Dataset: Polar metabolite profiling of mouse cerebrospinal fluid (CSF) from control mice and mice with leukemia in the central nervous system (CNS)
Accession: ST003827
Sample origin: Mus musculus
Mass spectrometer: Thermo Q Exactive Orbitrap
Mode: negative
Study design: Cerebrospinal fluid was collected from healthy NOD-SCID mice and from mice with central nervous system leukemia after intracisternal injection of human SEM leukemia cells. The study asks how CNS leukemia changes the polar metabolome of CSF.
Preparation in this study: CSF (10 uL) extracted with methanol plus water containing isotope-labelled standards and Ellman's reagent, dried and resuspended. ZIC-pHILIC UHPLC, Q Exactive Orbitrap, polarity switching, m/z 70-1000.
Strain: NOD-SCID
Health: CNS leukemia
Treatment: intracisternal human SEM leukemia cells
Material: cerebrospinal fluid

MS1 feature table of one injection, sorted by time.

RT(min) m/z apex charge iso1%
12.18 285.988 8.5e5 - -
12.18 191.013 8.3e5 - -
12.18 174.041 7.8e5 - -
12.18 286.920 7.6e5 - -
12.18 122.025 7.0e5 - -
12.18 320.063 5.8e5 - -
12.18 293.052 5.5e5 - -
12.20 388.033 8.6e5 - -
12.20 407.028 3.0e6 - -
12.20 212.989 1.7e6 - -
12.20 231.000 7.2e5 - -
12.20 408.047 6.2e5 - -
12.20 316.032 4.8e5 - -
12.20 126.989 4.5e5 - -
12.22 406.032 7.7e5 - -
12.23 221.030 3.3e6 1 9
12.23 186.005 1.5e6 - -
12.23 379.033 1.1e6 - -
12.23 257.982 1.1e6 - -
12.23 197.977 1.1e6 - -
12.23 350.042 7.7e5 - -
12.23 293.997 5.9e5 - -
12.23 243.051 5.7e5 - -
12.23 400.950 5.1e5 - -
12.23 288.037 4.6e5 - -
12.23 217.016 4.4e5 - -
12.26 231.015 3.1e6 - -
12.26 85.030 3.0e6 - -
12.26 363.038 2.5e6 1 12
12.26 294.994 2.0e6 - -
12.26 318.047 1.6e6 1 15
12.26 449.058 1.4e6 - -
12.26 422.039 1.3e6 1 13
12.26 380.084 1.1e6 1 14
12.26 271.010 1.1e6 - -
12.26 191.029 9.9e5 - -
12.26 217.035 8.3e5 - -
12.26 438.034 7.9e5 - -
12.26 191.027 7.6e5 - -
12.26 440.050 6.6e5 1 7
12.26 437.038 5.8e5 - -
12.26 362.042 5.8e5 - -
12.26 335.026 4.9e5 - -
12.26 421.043 4.2e5 - -
12.26 320.007 4.1e5 - -
12.28 372.972 5.6e5 - -
12.29 154.003 6.8e5 - -
12.31 367.053 5.9e5 - -
12.34 366.068 6.7e5 1 7
12.34 404.029 5.4e5 - -
12.37 215.020 2.1e6 - -
12.37 244.046 1.4e6 1 11
12.37 205.036 8.8e5 - -
12.37 315.036 6.6e5 - -
12.37 431.048 4.7e5 - -
12.39 319.031 4.8e6 1 14
12.39 249.025 2.0e6 - -
12.39 310.989 1.8e6 - -
12.39 125.007 1.1e6 - -
12.39 153.991 7.3e5 - -
12.39 229.959 7.2e5 - -
12.39 154.003 7.1e5 - -
12.39 309.993 5.4e5 - -
12.39 119.035 4.7e5 - -
12.41 388.967 4.2e5 - -
12.42 153.990 8.2e5 - -
12.42 285.988 5.5e5 - -
12.42 90.971 5.1e5 - -
12.42 156.996 4.2e5 - -
12.45 351.038 2.8e6 - -
12.45 313.004 2.1e6 1 9
12.45 453.090 1.1e6 - -
12.45 270.011 9.6e5 - -
12.45 321.047 6.6e5 - -
12.45 312.008 5.3e5 - -
12.45 400.021 4.4e5 - -
12.47 362.074 3.6e6 1 12
12.47 338.045 1.0e6 - -
12.47 135.035 5.0e5 - -
12.47 160.062 4.7e5 - -
12.47 497.058 4.4e5 - -
12.50 390.069 1.7e6 1 16
12.50 237.025 9.3e5 - -
12.50 313.020 4.5e5 - -
12.50 235.046 4.0e5 - -
12.53 239.020 6.7e5 - -
12.53 206.031 6.2e5 - -
12.53 300.037 5.5e5 - -
12.53 197.010 5.4e5 - -
12.53 393.068 5.3e5 - -
12.55 421.064 7.6e5 - -
12.55 382.064 5.4e5 - -
12.55 432.127 1.2e6 1 23
12.55 273.062 5.4e5 - -
12.55 277.020 5.1e5 - -
12.55 302.052 4.5e5 - -
12.55 135.035 4.4e5 - -
12.55 233.030 3.9e5 - -
12.58 460.901 6.6e5 - -
12.58 154.996 5.7e5 - -
12.58 130.051 4.1e5 - -
12.61 111.009 4.1e6 - -
12.61 335.063 3.5e6 - -
12.61 175.025 1.7e6 - -
12.61 197.977 1.2e6 - -
12.61 136.994 1.2e6 - -
12.61 197.995 8.2e5 - -
12.61 154.003 7.7e5 - -
12.61 177.004 5.0e5 - -
12.61 420.079 4.2e5 - -
12.61 377.037 4.1e5 - -
12.64 96.970 4.7e6 - -
12.64 108.004 2.4e6 - -
12.64 458.903 1.4e6 1 19
12.64 108.992 1.2e6 - -
12.64 198.986 9.6e5 - -
12.64 200.986 6.5e5 - -
12.64 331.051 4.6e5 1 28
12.64 433.063 4.4e5 1 10
12.66 291.036 1.4e6 1 12
12.66 153.992 6.7e5 - -
12.66 154.966 6.5e5 - -
12.66 151.994 6.3e5 - -
12.66 257.982 4.5e5 - -
12.69 330.047 2.9e6 - -
12.69 108.000 1.6e6 - -
12.69 360.004 9.5e5 1 14
12.69 410.095 7.3e5 1 18
12.69 135.986 4.7e5 - -
12.69 419.047 4.3e5 - -
12.69 153.020 4.3e5 - -
12.72 213.004 6.4e5 - -
12.72 135.024 5.8e5 - -
12.72 423.079 4.8e5 - -
12.72 278.052 4.3e5 - -
12.74 270.992 9.3e5 - -
12.74 257.031 7.9e5 - -
12.74 345.047 6.4e5 - -
12.74 461.058 2.4e6 1 20
12.74 245.039 2.1e6 - -
12.74 387.058 1.6e6 - -
12.74 213.982 1.5e6 - -
12.74 333.047 7.5e5 - -
12.74 375.058 7.0e5 - -
12.74 287.041 5.4e5 - -
12.74 357.047 5.4e5 1 20
12.77 130.999 1.5e6 - -
12.77 372.058 7.0e5 1 16
12.77 154.003 6.2e5 - -
12.77 259.046 4.8e5 - -
12.77 185.009 4.5e5 - -
12.79 304.032 1.4e6 1 10
12.80 201.004 1.3e6 - -
12.80 289.020 1.1e6 1 14
12.80 297.026 9.7e5 - -
12.80 352.053 6.3e5 - -
12.80 260.041 5.0e5 - -
12.80 339.058 4.0e5 - -
12.82 349.042 2.9e6 - -
12.82 219.015 4.7e6 1 8
12.82 95.980 7.7e5 - -
12.82 135.035 4.3e5 - -
12.85 317.052 8.9e5 1 15
12.85 96.977 5.0e5 - -
12.87 331.031 1.8e6 - -
12.87 265.020 6.0e5 - -
12.88 449.058 7.1e5 1 17
12.90 134.994 4.1e5 - -
12.93 135.025 5.0e5 - -
12.93 174.077 4.7e5 - -
12.96 75.009 3.3e6 - -
12.96 261.025 1.6e6 1 12
12.96 278.980 5.9e5 - -
12.99 256.955 6.1e5 - -
13.01 116.979 4.3e5 - -
13.04 96.970 4.2e6 - -
13.04 259.010 6.8e5 1 20
13.04 135.036 4.7e5 - -
13.04 295.886 4.6e5 - -
13.04 112.988 4.0e5 - -
13.07 248.024 1.0e6 - -
13.07 216.015 5.7e5 - -
13.09 237.008 9.0e5 - -
13.09 204.034 6.4e5 - -
13.15 117.019 3.5e6 - -
13.15 353.037 8.5e5 1 13
13.15 148.062 3.9e5 - -
13.17 320.063 5.4e5 1 5
13.18 235.010 4.2e6 1 8
13.18 88.004 2.4e6 - -
13.18 135.025 4.8e5 - -
13.18 276.073 4.8e5 - -
13.18 123.902 4.8e5 - -
13.23 361.042 3.2e6 1 12
13.23 239.020 3.2e6 1 12
13.23 271.010 2.0e6 1 11
13.23 76.970 8.8e5 - -
13.23 243.015 7.4e5 - -
13.23 305.052 4.4e5 - -
13.23 197.978 3.9e5 - -
13.25 301.021 1.3e6 1 14
13.26 219.015 1.5e6 1 9
13.26 145.098 1.1e6 - -
13.26 321.002 9.8e5 - -
13.26 197.009 5.6e5 - -
13.28 321.047 5.6e5 1 5
13.28 479.069 4.1e5 - -
13.28 275.041 2.0e6 1 15
13.28 372.058 1.0e6 1 12
13.28 257.982 6.4e5 - -
13.28 228.999 4.4e5 - -
13.31 330.047 4.9e5 1 7
13.34 159.030 3.9e6 1 6
13.34 345.011 4.6e5 - -
13.34 306.047 4.0e5 1 33
13.36 204.999 1.5e6 - -
13.36 345.047 6.3e5 1 22
13.39 245.031 4.8e6 1 10
13.39 213.004 7.0e5 - -
13.41 306.986 3.7e6 1 11
13.41 364.992 1.4e6 1 17
13.41 362.994 1.2e6 1 16
13.41 426.938 6.7e5 1 16
13.42 257.982 1.2e6 - -
13.42 169.014 6.9e5 - -
13.50 198.004 2.2e6 - -
13.53 289.021 5.0e6 1 11
13.53 143.976 2.2e6 - -
13.58 265.020 1.3e6 1 9
13.58 303.036 1.2e6 - -
13.58 341.052 1.1e6 1 12
13.58 394.063 5.2e5 1 5
13.58 259.046 4.2e5 - -
13.58 350.037 4.1e5 - -
13.61 391.053 8.8e5 - -
13.61 215.997 7.4e5 - -
13.61 315.036 4.2e5 - -
13.63 306.986 4.7e6 - -
13.63 127.004 4.0e6 1 5
13.63 257.982 1.4e6 - -
13.63 405.080 6.5e5 - -
13.63 187.025 5.0e5 - -
13.63 217.036 4.8e5 - -
13.63 131.083 4.3e5 - -
13.69 173.105 2.4e6 1 7
13.73 320.063 8.9e5 - -
13.74 183.113 2.3e6 - -
13.77 287.005 1.2e6 1 12
13.77 419.048 8.5e5 1 16
13.80 140.983 6.4e5 - -
13.82 137.036 6.5e5 - -
13.82 335.063 6.1e5 - -
13.84 343.031 8.9e5 - -
13.85 317.016 6.3e5 1 17
13.85 437.058 4.0e5 1 19
13.88 257.031 5.6e5 - -
13.90 416.948 4.1e5 - -
13.90 157.014 6.1e5 - -
13.90 334.042 4.7e5 - -
13.96 96.970 3.8e6 - -
13.99 257.982 2.5e6 1 12
13.99 362.994 2.3e6 1 15
13.99 275.013 2.0e6 1 11
13.99 426.938 1.6e6 1 12
13.99 100.986 1.3e6 - -
13.99 416.948 7.9e5 - -
13.99 162.960 7.8e5 - -
13.99 225.004 5.4e5 - -
13.99 228.932 4.7e5 - -
13.99 122.968 4.0e5 - -
14.00 283.010 5.3e5 - -
14.01 255.015 8.5e5 1 12
14.01 218.031 5.4e5 - -
14.04 359.026 8.2e5 1 12
14.04 308.026 4.5e5 - -
14.12 313.005 8.4e5 - -
14.25 259.010 8.7e5 - -
14.26 257.982 4.0e5 - -
14.28 273.025 1.4e6 - -
14.31 370.042 6.9e5 1 22
14.31 228.999 6.8e5 - -
14.31 361.042 5.8e5 1 13
14.31 257.982 5.0e5 - -
14.31 329.052 4.8e5 - -
14.34 173.009 1.9e6 1 8
14.34 360.058 1.1e6 1 17
14.34 348.030 6.7e5 - -
14.36 285.026 5.8e5 - -
14.39 197.009 7.8e5 - -
14.42 389.037 4.9e5 1 19
14.44 347.026 5.1e6 - -
14.50 227.020 3.7e6 1 11
14.57 319.031 2.6e6 1 11
14.66 116.929 7.9e5 - -
14.69 96.970 3.4e6 - -
14.69 287.005 7.5e5 - -
14.72 112.937 3.6e6 - -
14.76 299.005 1.5e6 1 13
14.77 271.010 1.5e6 - -
14.77 291.036 4.6e5 - -
14.80 112.937 4.4e6 - -
14.80 272.883 8.2e5 - -
14.80 149.009 7.7e5 - -
14.80 195.906 4.0e5 - -
14.83 194.906 2.6e6 - -
14.83 88.004 1.7e6 - -
14.85 254.982 5.0e5 - -
14.85 459.042 4.0e5 1 16
14.99 228.999 7.5e5 - -
14.99 325.021 4.8e5 1 13
15.02 101.024 1.2e6 - -
15.04 166.054 6.3e5 - -
15.12 313.020 6.8e5 1 11
15.12 311.005 4.4e5 - -
15.18 123.999 2.0e6 - -
15.18 88.004 1.7e6 - -
15.18 335.026 1.1e6 1 13
15.18 381.988 1.0e6 1 13
15.20 145.014 5.1e6 - -
15.23 257.982 5.7e5 - -
15.23 426.938 5.3e5 1 17
15.26 213.999 4.4e5 - -
15.29 88.004 1.5e6 - -
15.31 96.970 3.1e6 - -
15.31 137.036 5.1e5 - -
15.36 254.982 1.3e6 - -
15.42 304.998 3.9e5 - -
15.45 88.004 1.5e6 - -
15.58 378.989 1.2e6 1 18
15.61 411.999 9.0e5 1 16
15.64 106.996 3.9e6 - -
15.64 364.991 3.0e6 1 15
15.64 96.970 3.0e6 - -
15.64 257.982 2.5e6 - -
15.64 362.994 2.2e6 1 12
15.64 275.013 1.4e6 1 13
15.64 426.938 1.1e6 1 17
15.64 259.985 8.9e5 - -
15.64 152.989 6.2e5 - -
15.64 276.988 6.0e5 - -
15.64 350.976 5.5e5 1 12
15.64 333.019 4.5e5 - -
15.64 138.986 4.4e5 - -
15.67 117.019 2.4e6 - -
15.69 80.965 1.2e6 - -
15.69 381.971 7.9e5 1 17
15.75 445.952 5.6e5 - -
15.77 88.988 2.1e6 - -
15.77 198.954 4.2e5 - -
15.80 444.948 3.0e6 - -
15.80 137.036 6.0e5 - -
15.83 245.954 7.0e5 - -
15.83 271.010 4.3e5 1 12
15.86 141.002 4.3e6 1 7
15.86 184.992 1.2e6 1 10
15.96 75.009 2.2e6 - -
15.96 88.004 1.6e6 - -
15.96 127.004 1.2e6 - -
15.96 80.965 1.2e6 - -
15.96 231.992 5.4e5 - -
15.96 237.125 5.3e5 - -
15.99 88.988 1.9e6 - -
15.99 137.036 5.0e5 - -
16.02 106.996 3.6e6 - -
16.02 121.041 7.1e5 - -
16.10 214.984 7.9e5 - -
16.10 219.176 4.8e5 - -
16.23 88.988 2.0e6 - -
16.26 101.024 9.9e5 - -
16.29 89.025 3.3e6 - -
16.32 128.035 5.1e6 - -
16.32 75.009 1.9e6 - -
16.32 123.999 1.9e6 - -
16.32 241.036 6.0e5 - -
16.34 96.977 4.4e5 - -
16.37 88.004 1.6e6 - -
16.40 89.024 3.6e6 - -
16.40 75.009 2.0e6 - -
16.40 127.004 1.0e6 - -
16.40 101.024 9.9e5 - -
16.42 147.030 4.5e6 - -
16.42 145.014 3.5e6 - -
16.45 88.004 1.4e6 - -
16.56 137.036 5.6e5 - -
16.59 123.056 1.1e6 - -
16.59 231.975 9.5e5 1 8
16.67 145.014 3.3e6 - -
16.67 88.004 1.4e6 - -
16.72 172.958 1.3e6 - -
16.78 88.004 1.3e6 - -
16.78 251.016 4.6e5 1 7
16.80 96.977 4.4e5 - -
16.83 128.035 4.4e6 - -
16.83 75.009 1.8e6 - -
16.83 80.965 1.1e6 - -
16.83 188.020 4.1e5 - -
16.86 145.014 3.5e6 - -
16.86 88.004 1.5e6 - -
16.86 122.968 8.4e5 - -
16.86 127.999 4.9e5 - -
